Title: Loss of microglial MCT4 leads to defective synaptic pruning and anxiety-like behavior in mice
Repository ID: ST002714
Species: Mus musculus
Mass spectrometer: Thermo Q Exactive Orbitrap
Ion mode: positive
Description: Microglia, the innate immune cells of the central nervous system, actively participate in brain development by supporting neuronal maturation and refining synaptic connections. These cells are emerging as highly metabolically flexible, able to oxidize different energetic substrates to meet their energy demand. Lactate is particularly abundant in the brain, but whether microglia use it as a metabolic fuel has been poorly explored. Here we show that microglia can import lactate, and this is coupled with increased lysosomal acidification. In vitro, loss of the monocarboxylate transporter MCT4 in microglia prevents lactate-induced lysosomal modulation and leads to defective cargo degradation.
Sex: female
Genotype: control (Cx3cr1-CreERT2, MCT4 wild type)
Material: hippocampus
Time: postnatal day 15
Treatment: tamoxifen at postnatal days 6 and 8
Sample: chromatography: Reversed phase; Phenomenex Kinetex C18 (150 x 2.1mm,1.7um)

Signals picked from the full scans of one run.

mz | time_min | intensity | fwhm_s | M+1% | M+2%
526.293 | 2.41 | 4.8e4 | 4 | 29 | -
172.133 | 2.41 | 7.5e3 | 2 | - | -
411.741 | 2.41 | 4.5e3 | 5 | - | -
702.543 | 2.41 | 2.8e3 | 6 | - | -
790.536 | 2.41 | 2.7e3 | 11 | - | -
258.279 | 2.41 | 2.2e3 | 9 | - | -
799.039 | 2.41 | 2.0e3 | 4 | - | -
836.545 | 2.42 | 3.7e3 | 7 | - | -
432.257 | 2.42 | 1.8e3 | 8 | - | -
730.594 | 2.43 | 9.0e3 | 7 | - | -
89.953 | 2.43 | 2.6e3 | 5 | - | -
859.604 | 2.43 | 2.4e3 | 6 | - | -
87.174 | 2.43 | 2.4e3 | 4 | - | -
120.026 | 2.43 | 2.1e3 | 20 | - | -
774.601 | 2.43 | 2.0e3 | 7 | - | -
743.543 | 2.43 | 1.7e3 | 9 | - | -
120.056 | 2.44 | 2.8e3 | 7 | - | -
766.574 | 2.44 | 2.2e3 | 14 | - | -
399.331 | 2.44 | 2.2e3 | 5 | - | -
85.505 | 2.44 | 1.7e3 | 5 | - | -
554.288 | 2.45 | 5.8e4 | 3 | 30 | 6
79.990 | 2.45 | 1.6e4 | 4 | - | -
179.093 | 2.45 | 9.9e3 | 6 | - | -
324.290 | 2.45 | 3.7e3 | 2 | - | -
90.507 | 2.45 | 2.3e3 | 10 | - | -
123.049 | 2.45 | 1.9e3 | 3 | - | -
83.052 | 2.45 | 1.7e3 | 13 | - | -
228.232 | 2.46 | 4.6e4 | 2 | 13 | -
76.039 | 2.46 | 2.0e4 | 15 | - | -
118.123 | 2.46 | 2.0e3 | 12 | - | -
146.981 | 2.47 | 2.9e5 | 6 | - | -
106.951 | 2.47 | 7.4e3 | 8 | - | -
330.228 | 2.47 | 6.0e3 | 2 | - | -
369.343 | 2.47 | 4.9e3 | 6 | - | -
132.035 | 2.47 | 3.8e3 | 4 | - | -
84.731 | 2.47 | 3.6e3 | 4 | - | -
89.617 | 2.47 | 3.5e3 | 3 | - | -
226.952 | 2.47 | 3.4e3 | 9 | - | -
794.606 | 2.47 | 3.4e3 | 51 | - | -
342.862 | 2.47 | 2.9e3 | 2 | - | -
